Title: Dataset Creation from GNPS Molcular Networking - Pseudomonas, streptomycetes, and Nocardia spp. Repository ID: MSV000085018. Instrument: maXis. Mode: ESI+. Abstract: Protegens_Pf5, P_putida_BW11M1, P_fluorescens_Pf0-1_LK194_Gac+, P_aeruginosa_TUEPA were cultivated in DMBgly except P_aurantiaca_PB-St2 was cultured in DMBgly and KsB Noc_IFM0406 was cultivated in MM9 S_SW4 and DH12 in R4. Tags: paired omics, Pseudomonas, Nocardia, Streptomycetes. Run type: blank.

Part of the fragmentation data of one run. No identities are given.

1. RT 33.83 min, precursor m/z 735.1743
# m/z	I
59.049	45.2
81.031	69.1
89.060	46.9
99.080	50.9
103.076	58.9
117.091	100.0
447.293	45.5
505.334	45.1
549.361	45.6
607.402	51.0

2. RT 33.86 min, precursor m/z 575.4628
# m/z	I
90.977	14.3
109.100	9.3
115.087	17.1
219.103	9.9
251.127	14.6
299.260	28.3
311.259	14.1
493.349	27.9
505.352	23.8
575.464	100.0

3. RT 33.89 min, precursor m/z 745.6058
# m/z	I
81.031	14.0
89.060	15.5
99.081	9.5
101.060	10.0
103.075	12.5
115.076	9.8
117.091	16.5
389.251	10.2
607.402	9.2
745.606	100.0

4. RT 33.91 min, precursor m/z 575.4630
# m/z	I
101.069	8.1
106.970	8.9
299.257	12.0
311.258	9.1
389.208	12.7
390.212	6.9
493.348	32.4
507.363	7.9
573.438	6.8
575.465	100.0

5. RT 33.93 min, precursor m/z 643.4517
# m/z	I
90.977	10.1
299.261	2.3
575.465	100.0
576.469	37.8
577.471	6.8

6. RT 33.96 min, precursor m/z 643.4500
# m/z	I
90.977	11.0
299.259	3.6
321.240	2.2
575.465	100.0
576.468	40.2
577.471	9.3

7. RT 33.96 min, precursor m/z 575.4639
# m/z	I
115.086	10.5
195.098	15.8
251.125	8.8
299.258	21.3
321.241	9.5
333.240	11.9
389.209	11.4
493.349	29.7
494.349	8.6
575.462	100.0

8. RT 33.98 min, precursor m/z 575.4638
# m/z	I
101.071	15.9
106.972	13.7
217.079	10.0
299.259	32.9
311.257	18.2
312.260	11.9
321.236	9.9
389.210	10.9
493.349	48.9
575.467	100.0

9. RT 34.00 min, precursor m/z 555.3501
# m/z	I
211.094	100.0
212.098	17.5
243.232	21.0
299.259	95.4
321.243	19.3
323.182	18.6
393.261	56.9
435.310	22.8
493.349	32.2
509.345	21.3

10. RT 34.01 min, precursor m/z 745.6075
# m/z	I
59.049	9.4
73.028	8.3
81.031	11.8
87.044	8.8
89.060	8.4
103.075	12.9
115.075	8.2
117.091	14.3
491.320	8.4
745.607	100.0

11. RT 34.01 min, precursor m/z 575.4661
# m/z	I
106.973	8.6
299.260	24.1
300.261	8.7
321.240	6.6
389.210	9.0
390.219	5.7
493.352	30.5
494.354	11.9
573.442	7.3
575.465	100.0

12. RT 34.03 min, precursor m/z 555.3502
# m/z	I
193.084	20.9
211.060	13.5
211.095	79.3
299.258	100.0
300.263	13.5
321.239	18.0
393.261	27.5
394.268	17.0
435.307	13.9
449.287	14.1

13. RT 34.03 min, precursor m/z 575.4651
# m/z	I
106.972	5.8
195.099	7.1
251.130	5.8
299.258	44.7
300.261	9.3
321.236	4.7
493.350	24.5
494.356	8.6
507.366	5.8
575.467	100.0

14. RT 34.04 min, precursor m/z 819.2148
# m/z	I
81.031	53.4
99.081	75.2
101.060	57.7
103.075	89.0
115.075	82.7
117.091	100.0
161.117	58.1
491.319	58.6
607.402	62.2
817.638	94.2

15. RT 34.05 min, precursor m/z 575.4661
# m/z	I
106.971	9.0
299.259	26.8
300.262	6.7
311.261	10.6
321.239	9.5
493.350	22.7
494.355	10.4
507.366	7.8
573.427	5.5
575.466	100.0

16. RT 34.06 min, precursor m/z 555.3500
# m/z	I
193.083	22.9
211.094	93.2
299.259	100.0
300.263	25.0
321.240	29.9
393.260	61.9
435.309	22.6
449.324	22.5
493.351	37.7
509.344	26.0

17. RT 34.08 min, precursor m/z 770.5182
# m/z	I
81.031	48.9
99.081	51.3
101.060	45.4
103.076	46.9
115.076	69.3
117.091	100.0
491.319	39.6
549.360	49.1
607.404	45.1
665.443	43.7

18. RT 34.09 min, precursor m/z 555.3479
# m/z	I
95.084	19.8
193.085	23.7
211.058	29.8
211.094	90.4
299.258	100.0
321.241	32.9
393.265	25.9
435.309	24.0
493.352	40.2
509.345	28.2

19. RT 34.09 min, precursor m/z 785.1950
# m/z	I
59.049	29.2
81.031	42.9
87.044	29.4
99.080	34.4
103.076	32.6
115.075	32.6
117.091	40.3
447.295	29.3
607.403	29.2
785.193	100.0

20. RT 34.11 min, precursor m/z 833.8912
# m/z	I
81.031	53.2
89.060	47.4
99.080	68.5
101.060	48.2
103.076	80.3
115.075	62.5
117.091	100.0
549.361	44.9
665.445	46.5
833.890	60.5

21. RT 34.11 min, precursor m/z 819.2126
# m/z	I
59.049	45.3
81.031	56.8
99.081	65.2
101.060	51.0
103.076	83.8
115.076	70.1
117.091	100.0
161.117	39.9
593.389	40.1
817.638	76.0

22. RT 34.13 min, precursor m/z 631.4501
# m/z	I
81.030	6.7
90.977	8.5
103.075	8.8
117.091	8.8
389.253	8.6
493.350	14.2
494.353	7.6
563.465	100.0
564.468	39.2
565.472	9.1

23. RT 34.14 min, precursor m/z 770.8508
# m/z	I
81.031	56.2
99.081	70.9
101.060	52.7
103.076	68.6
115.076	62.5
117.091	100.0
389.252	53.6
433.278	55.2
549.361	51.4
665.444	62.8

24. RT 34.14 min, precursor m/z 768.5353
# m/z	I
99.081	63.9
103.076	58.1
115.076	68.6
117.091	100.0
447.293	54.6
491.320	59.5
505.336	55.7
549.361	69.3
607.403	56.5
665.443	59.6

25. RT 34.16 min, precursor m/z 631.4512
# m/z	I
80.947	4.9
81.031	5.1
90.977	20.1
101.071	4.5
117.091	4.5
493.351	8.5
494.354	4.3
563.465	100.0
564.470	36.7
565.470	9.9

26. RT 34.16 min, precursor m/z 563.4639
# m/z	I
71.085	5.4
81.031	5.4
195.101	31.9
251.126	7.9
299.259	12.4
493.350	100.0
494.355	60.4
495.354	6.3
561.395	18.2
563.462	14.7

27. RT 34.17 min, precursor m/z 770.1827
# m/z	I
81.031	75.3
99.081	63.5
103.076	84.4
115.076	50.4
117.091	100.0
447.293	52.3
491.319	51.7
549.361	44.7
607.403	51.0
665.445	64.4

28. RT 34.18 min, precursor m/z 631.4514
# m/z	I
89.059	3.2
90.976	14.9
101.071	6.5
103.076	4.6
287.195	3.2
493.348	10.8
494.355	3.8
563.465	100.0
564.469	33.1
565.474	5.7

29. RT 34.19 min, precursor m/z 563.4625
# m/z	I
195.099	22.5
299.257	9.9
309.280	5.9
493.352	100.0
494.353	57.1
495.359	13.0
499.307	6.2
500.310	6.2
561.396	7.4
563.465	30.2

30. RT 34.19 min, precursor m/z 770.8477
# m/z	I
59.049	44.9
81.031	63.7
99.081	48.1
103.075	69.4
115.076	43.5
117.091	100.0
433.277	41.9
491.319	46.4
549.361	51.6
607.402	59.2

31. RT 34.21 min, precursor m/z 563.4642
# m/z	I
88.076	6.1
101.072	6.1
195.099	23.0
196.098	5.9
493.350	100.0
494.354	36.0
495.363	5.4
499.306	8.8
561.399	10.4
563.467	19.3

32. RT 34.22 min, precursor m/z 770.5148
# m/z	I
81.031	78.5
103.076	65.0
115.075	71.3
117.091	100.0
433.277	63.6
491.318	63.4
549.362	77.5
607.403	70.4
651.428	50.8
665.446	68.1

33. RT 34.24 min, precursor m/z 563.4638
# m/z	I
195.100	35.4
211.095	9.4
283.264	7.7
299.259	7.8
493.352	100.0
494.355	53.5
499.307	7.4
521.347	8.6
561.396	17.0
563.465	55.5

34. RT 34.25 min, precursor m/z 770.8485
# m/z	I
59.049	65.9
81.031	58.0
99.081	66.5
103.076	88.6
117.091	100.0
447.293	74.3
491.320	75.9
549.361	61.6
607.404	75.0
665.446	68.6

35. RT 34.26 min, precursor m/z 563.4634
# m/z	I
59.049	9.5
101.071	9.9
195.100	13.3
299.258	14.1
465.358	7.8
467.376	10.5
493.350	100.0
494.355	38.2
561.404	16.0
563.463	61.3

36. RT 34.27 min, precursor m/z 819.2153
# m/z	I
99.080	63.5
101.060	49.5
103.075	76.6
115.075	60.5
117.091	100.0
433.278	41.6
491.319	42.3
607.402	43.9
651.429	54.6
817.638	93.7

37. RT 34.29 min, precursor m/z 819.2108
# m/z	I
99.080	63.5
101.060	43.0
103.075	86.8
115.075	73.5
117.091	99.5
175.133	46.1
491.318	43.9
607.402	44.0
651.428	42.1
817.638	100.0

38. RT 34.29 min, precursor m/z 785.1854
# m/z	I
81.031	38.9
99.080	35.2
101.060	25.7
103.075	43.8
115.075	27.4
117.091	50.6
491.319	30.4
607.403	28.4
665.446	27.7
785.192	100.0

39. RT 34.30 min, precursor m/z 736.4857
# m/z	I
73.029	24.3
81.031	48.1
89.060	28.9
103.075	29.8
117.091	40.6
389.251	25.1
433.277	27.6
447.293	26.2
549.361	26.0
736.494	100.0

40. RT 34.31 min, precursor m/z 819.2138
# m/z	I
99.080	62.4
101.060	38.5
103.075	60.5
115.075	70.8
117.091	89.7
491.321	42.5
549.361	38.9
607.403	38.6
651.428	40.9
817.638	100.0

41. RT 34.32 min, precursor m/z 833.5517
# m/z	I
89.060	42.3
99.081	70.7
101.060	72.3
103.075	83.7
115.075	63.3
117.091	100.0
593.388	45.2
607.402	43.6
651.427	43.0
833.556	58.8

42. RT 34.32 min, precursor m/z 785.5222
# m/z	I
87.044	34.7
89.060	49.4
99.080	39.5
101.060	38.3
103.075	64.0
115.075	49.6
117.091	67.1
549.361	39.1
607.404	44.7
785.526	100.0

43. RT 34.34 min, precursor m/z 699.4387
# m/z	I
59.049	6.3
87.044	7.4
89.060	7.3
99.080	7.6
101.059	6.3
117.091	10.4
549.359	7.0
563.465	100.0
564.468	44.0
565.470	8.7

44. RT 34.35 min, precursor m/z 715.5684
# m/z	I
81.031	15.8
99.080	21.8
117.091	20.2
389.251	17.7
447.296	20.0
491.320	13.6
505.335	13.9
563.378	13.4
607.403	13.6
715.571	100.0

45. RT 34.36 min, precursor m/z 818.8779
# m/z	I
81.031	48.6
99.080	49.4
101.060	46.3
103.075	69.9
115.076	74.6
117.091	100.0
433.277	53.2
491.317	44.7
549.359	47.3
607.402	49.3

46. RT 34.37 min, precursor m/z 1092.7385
# m/z	I
89.060	90.3
115.075	100.0
117.091	63.8
147.101	42.7
161.118	50.4
233.175	60.1
236.152	48.5
243.158	68.9
252.163	42.8
1092.748	59.1

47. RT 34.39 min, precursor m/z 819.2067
# m/z	I
59.049	43.0
81.031	44.6
99.081	65.0
101.060	54.4
103.075	64.4
115.076	65.0
117.091	89.6
549.360	49.1
607.404	47.8
817.636	100.0

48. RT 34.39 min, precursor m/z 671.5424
# m/z	I
59.049	6.8
89.060	11.0
103.076	11.5
117.091	10.4
389.250	7.7
505.333	6.5
563.377	6.7
601.482	9.0
602.483	13.0
671.544	100.0

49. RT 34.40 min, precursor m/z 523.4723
# m/z	I
71.085	42.0
81.071	32.7
95.085	100.0
97.101	44.8
286.182	78.7
287.184	34.0
461.322	28.4
521.344	63.3
521.377	38.3
523.473	40.7

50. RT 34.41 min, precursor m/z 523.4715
# m/z	I
71.086	24.6
83.086	73.4
95.086	63.9
101.071	23.9
109.100	30.5
195.101	30.9
196.103	30.9
286.181	100.0
461.322	21.2
523.475	30.0

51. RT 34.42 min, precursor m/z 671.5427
# m/z	I
59.049	7.0
81.031	11.1
89.060	5.4
99.081	7.0
117.091	6.5
389.252	5.7
447.291	8.4
505.335	5.1
601.478	9.6
671.543	100.0

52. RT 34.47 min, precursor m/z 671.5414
# m/z	I
59.049	4.8
73.028	5.1
81.031	15.6
89.059	7.0
99.080	4.9
115.075	3.9
389.250	6.0
447.295	8.7
601.484	6.6
671.544	100.0

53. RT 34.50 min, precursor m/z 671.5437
# m/z	I
59.049	4.9
81.031	4.6
89.060	5.1
101.060	3.6
103.075	4.6
115.076	4.5
375.238	3.5
563.466	4.9
602.484	4.0
671.544	100.0

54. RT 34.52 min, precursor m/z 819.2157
# m/z	I
59.049	28.1
81.031	32.7
99.081	46.8
103.076	64.6
115.075	40.7
117.091	69.3
433.277	30.1
491.320	32.7
549.360	34.0
817.636	100.0

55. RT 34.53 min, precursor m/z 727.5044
# m/z	I
59.049	45.1
81.031	45.8
89.060	59.5
103.075	48.1
115.076	38.1
117.091	100.0
233.175	54.3
447.294	56.0
491.319	56.0
505.335	41.9

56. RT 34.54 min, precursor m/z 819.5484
# m/z	I
99.081	35.7
103.075	53.3
115.075	51.0
117.091	75.0
175.133	35.4
433.278	37.3
651.428	34.9
665.443	45.0
709.472	37.1
817.637	100.0

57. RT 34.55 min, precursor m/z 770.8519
# m/z	I
59.049	72.1
99.080	79.1
103.076	81.4
117.091	100.0
389.253	60.9
447.293	67.5
491.318	75.7
505.335	77.6
549.361	79.7
607.404	71.8

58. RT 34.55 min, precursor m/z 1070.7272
# m/z	I
89.060	50.0
99.079	39.2
101.096	58.9
103.076	66.1
115.076	66.0
117.091	100.0
175.133	41.9
230.149	39.2
243.159	59.7
607.402	44.3

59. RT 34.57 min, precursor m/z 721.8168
# m/z	I
59.049	65.5
81.031	85.2
99.081	52.2
115.075	56.2
115.112	55.5
117.091	100.0
233.175	70.0
447.292	66.3
495.417	69.3
505.334	62.2

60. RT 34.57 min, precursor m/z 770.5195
# m/z	I
81.031	100.0
115.075	61.3
117.091	93.8
447.292	57.4
491.319	90.8
549.360	64.6
593.388	60.1
607.403	73.3
651.429	56.2
665.444	61.8

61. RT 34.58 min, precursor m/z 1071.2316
# m/z	I
89.060	31.0
101.060	29.1
115.075	48.8
117.091	100.0
173.117	23.8
199.133	25.6
219.159	32.1
233.175	45.4
252.163	22.6
289.201	27.1

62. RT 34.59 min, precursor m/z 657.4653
# m/z	I
81.031	11.8
90.976	10.0
101.072	6.5
115.075	8.1
294.823	14.3
296.820	25.3
375.234	6.4
589.481	100.0
590.485	32.5
591.487	7.2

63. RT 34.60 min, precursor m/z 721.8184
# m/z	I
59.049	58.4
81.031	100.0
103.075	61.4
117.091	89.9
389.251	56.9
447.293	61.2
491.318	66.4
505.335	59.4
563.376	57.5
621.420	56.6

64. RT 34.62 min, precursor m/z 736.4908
# m/z	I
59.049	39.8
81.031	65.1
87.044	41.8
89.060	50.7
99.081	34.0
101.060	35.2
103.075	41.6
117.091	60.0
447.293	35.8
736.495	100.0

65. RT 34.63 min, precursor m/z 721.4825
# m/z	I
59.049	57.1
81.031	79.2
117.091	100.0
389.251	50.4
447.293	57.1
495.417	92.2
505.335	56.2
563.377	49.6
589.479	91.5
607.404	49.3

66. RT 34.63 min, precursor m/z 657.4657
# m/z	I
59.049	5.9
90.976	12.4
117.091	4.6
294.822	9.0
296.820	14.5
306.815	5.9
589.481	100.0
590.484	34.3
591.485	10.0
657.459	6.1

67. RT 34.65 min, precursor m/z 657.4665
# m/z	I
81.031	6.3
90.977	14.0
103.075	5.3
117.090	5.6
294.822	9.5
296.819	10.8
298.813	4.6
589.480	100.0
590.484	33.2
591.487	7.1

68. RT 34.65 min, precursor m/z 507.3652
# m/z	I
59.048	1.9
195.100	4.1
214.892	2.0
311.257	3.0
334.278	2.0
392.332	10.3
477.438	3.4
505.263	1.9
505.342	2.7
507.365	100.0

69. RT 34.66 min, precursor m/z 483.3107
# m/z	I
89.060	15.4
101.073	14.5
159.009	100.0
299.257	21.4
397.277	42.2
398.276	12.1
441.300	18.0
453.357	17.4
480.435	16.8
480.449	18.6

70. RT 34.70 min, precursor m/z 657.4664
# m/z	I
90.977	11.9
117.091	2.4
294.822	3.5
296.819	6.6
319.835	2.3
589.480	100.0
590.484	38.8
591.489	7.9

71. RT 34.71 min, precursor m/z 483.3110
# m/z	I
95.086	16.3
159.009	100.0
229.141	14.6
299.262	19.5
397.272	47.6
398.282	14.0
453.363	9.2
480.453	15.0
481.392	10.0
483.310	35.7

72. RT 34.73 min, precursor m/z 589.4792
# m/z	I
73.029	6.3
81.031	8.5
89.059	10.9
251.126	8.2
283.264	5.3
453.358	7.3
505.335	7.3
507.363	9.2
586.493	6.9
589.481	100.0

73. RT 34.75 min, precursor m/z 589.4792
# m/z	I
59.049	4.6
81.031	10.3
89.059	4.9
117.090	7.0
217.081	15.5
227.202	4.9
251.126	5.9
507.362	5.0
508.367	6.6
589.480	100.0

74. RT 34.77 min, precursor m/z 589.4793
# m/z	I
67.053	4.3
89.060	5.4
106.971	4.0
118.095	3.9
217.082	5.8
251.125	4.8
279.194	4.9
301.211	11.9
507.365	5.9
589.479	100.0

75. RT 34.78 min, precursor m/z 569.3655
# m/z	I
88.076	68.3
198.050	58.3
211.060	34.8
407.278	76.4
408.281	28.7
449.323	43.9
505.355	37.9
507.366	39.9
523.362	100.0
524.364	35.0

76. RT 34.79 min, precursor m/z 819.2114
# m/z	I
99.080	46.6
101.060	49.0
103.075	62.3
115.076	56.7
117.091	66.6
433.276	38.4
651.431	41.4
709.471	37.8
817.636	100.0
819.215	39.3

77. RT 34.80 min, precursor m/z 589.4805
# m/z	I
73.029	5.6
83.086	3.5
89.060	3.5
101.060	4.0
101.071	9.5
217.082	10.2
251.125	9.7
467.372	3.5
586.505	4.3
589.481	100.0

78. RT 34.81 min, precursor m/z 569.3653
# m/z	I
101.071	28.3
198.051	39.5
211.057	56.2
407.276	70.6
449.323	45.9
463.341	37.5
505.346	29.4
507.363	51.8
523.360	100.0
524.364	28.5

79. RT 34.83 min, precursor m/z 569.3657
# m/z	I
88.076	43.8
138.028	30.8
211.059	72.6
407.277	100.0
449.325	69.6
463.340	38.3
505.350	38.8
507.367	45.6
523.361	88.5
524.363	83.3

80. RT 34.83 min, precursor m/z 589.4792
# m/z	I
73.029	5.0
74.031	3.2
101.072	6.4
106.971	3.5
217.083	6.2
251.127	9.0
301.211	4.4
393.165	3.3
507.364	6.9
589.481	100.0

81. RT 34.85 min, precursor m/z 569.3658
# m/z	I
88.076	17.2
198.050	39.3
211.058	54.9
407.277	54.2
449.325	35.8
463.337	17.7
505.353	30.1
507.366	46.1
523.362	100.0
524.364	19.6

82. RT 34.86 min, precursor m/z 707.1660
# m/z	I
81.031	6.5
223.063	9.1
299.062	11.7
355.070	23.7
356.069	11.3
357.068	23.6
358.066	8.5
360.028	6.5
361.028	7.3
707.170	100.0

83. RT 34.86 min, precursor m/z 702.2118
# m/z	I
223.063	32.6
285.010	24.5
299.063	26.7
341.018	19.2
355.070	100.0
356.071	29.2
357.069	20.8
359.029	44.9
360.030	16.3
429.089	24.4

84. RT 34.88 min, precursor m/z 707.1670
# m/z	I
103.075	4.9
223.063	6.3
300.064	6.0
355.070	11.3
356.071	11.8
357.068	21.7
358.068	9.0
359.029	9.6
361.029	8.9
707.169	100.0

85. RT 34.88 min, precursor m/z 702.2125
# m/z	I
223.064	25.0
281.051	16.2
285.010	15.3
299.062	25.7
341.018	18.7
355.070	100.0
356.071	33.1
357.069	19.7
359.029	37.8
429.089	16.4

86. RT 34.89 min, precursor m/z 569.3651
# m/z	I
88.075	47.3
198.049	63.5
211.057	100.0
407.276	95.3
449.326	59.7
463.301	37.6
505.350	58.8
507.366	56.3
523.360	77.1
524.367	33.6

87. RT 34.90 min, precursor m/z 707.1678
# m/z	I
223.063	6.2
355.070	14.6
356.072	11.3
357.069	17.1
358.069	5.4
359.028	4.3
360.028	4.6
361.027	6.2
431.087	4.0
707.170	100.0

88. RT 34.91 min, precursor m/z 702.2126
# m/z	I
223.064	31.3
281.051	15.0
285.010	20.0
299.062	24.2
341.018	17.8
355.070	100.0
356.071	35.4
357.068	22.0
359.029	38.2
429.089	21.3

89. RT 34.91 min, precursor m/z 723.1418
# m/z	I
59.049	43.3
81.031	42.0
99.080	29.0
115.112	34.7
117.091	70.6
351.300	27.1
389.251	30.1
495.415	28.3
589.480	100.0
590.484	48.7

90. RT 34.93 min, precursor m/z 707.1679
# m/z	I
223.064	8.0
299.062	5.9
301.060	5.1
355.070	10.9
356.070	12.7
357.068	19.1
358.068	7.3
360.029	4.7
361.026	8.0
707.169	100.0

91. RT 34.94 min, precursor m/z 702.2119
# m/z	I
223.064	28.4
285.010	16.4
299.062	28.8
341.018	17.2
355.070	100.0
356.070	30.8
357.068	20.1
359.029	35.8
371.102	15.4
429.089	16.7

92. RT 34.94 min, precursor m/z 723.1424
# m/z	I
59.049	29.5
81.031	32.4
89.060	31.4
117.091	34.5
259.202	45.5
389.251	26.5
447.292	29.7
549.364	25.6
589.480	100.0
590.483	33.5

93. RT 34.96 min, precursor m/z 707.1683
# m/z	I
223.064	7.3
224.066	5.9
299.061	6.7
355.070	15.0
356.070	12.9
357.068	19.5
358.068	9.0
360.029	6.3
361.027	8.3
707.169	100.0

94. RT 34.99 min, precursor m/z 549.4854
# m/z	I
81.070	31.0
83.086	21.2
95.085	54.4
109.102	20.0
123.116	13.6
214.891	100.0
229.144	13.8
237.221	15.0
453.359	14.2
549.489	29.6

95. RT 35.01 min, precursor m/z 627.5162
# m/z	I
70.066	1.7
81.031	1.6
89.059	2.0
269.249	1.8
313.276	1.8
351.302	2.5
352.285	2.3
352.305	1.9
505.333	2.3
627.518	100.0

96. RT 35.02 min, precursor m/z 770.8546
# m/z	I
81.031	74.5
99.081	92.8
103.075	81.8
115.075	68.2
117.091	100.0
389.252	55.7
433.277	60.4
491.319	78.8
549.360	58.0
607.402	65.5

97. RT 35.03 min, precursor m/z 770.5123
# m/z	I
59.049	54.9
99.081	60.6
103.076	64.4
117.091	100.0
491.320	57.0
505.333	56.6
563.376	56.2
607.403	62.6
665.444	60.4
770.516	65.8

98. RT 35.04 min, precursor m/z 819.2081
# m/z	I
59.049	58.5
81.031	51.8
99.081	79.8
101.060	49.1
103.076	78.9
115.075	81.3
117.091	100.0
535.346	50.7
607.402	50.0
817.638	86.6

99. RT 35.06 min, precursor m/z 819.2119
# m/z	I
81.031	51.3
99.080	77.3
103.076	100.0
115.075	81.7
117.091	99.9
491.319	57.9
607.402	56.2
709.469	51.1
817.637	86.7
819.215	54.1

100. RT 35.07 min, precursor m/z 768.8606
# m/z	I
81.031	56.9
89.060	53.8
99.081	66.5
103.076	65.0
115.075	54.2
117.091	100.0
491.319	53.5
549.362	54.7
607.403	72.5
665.444	68.7
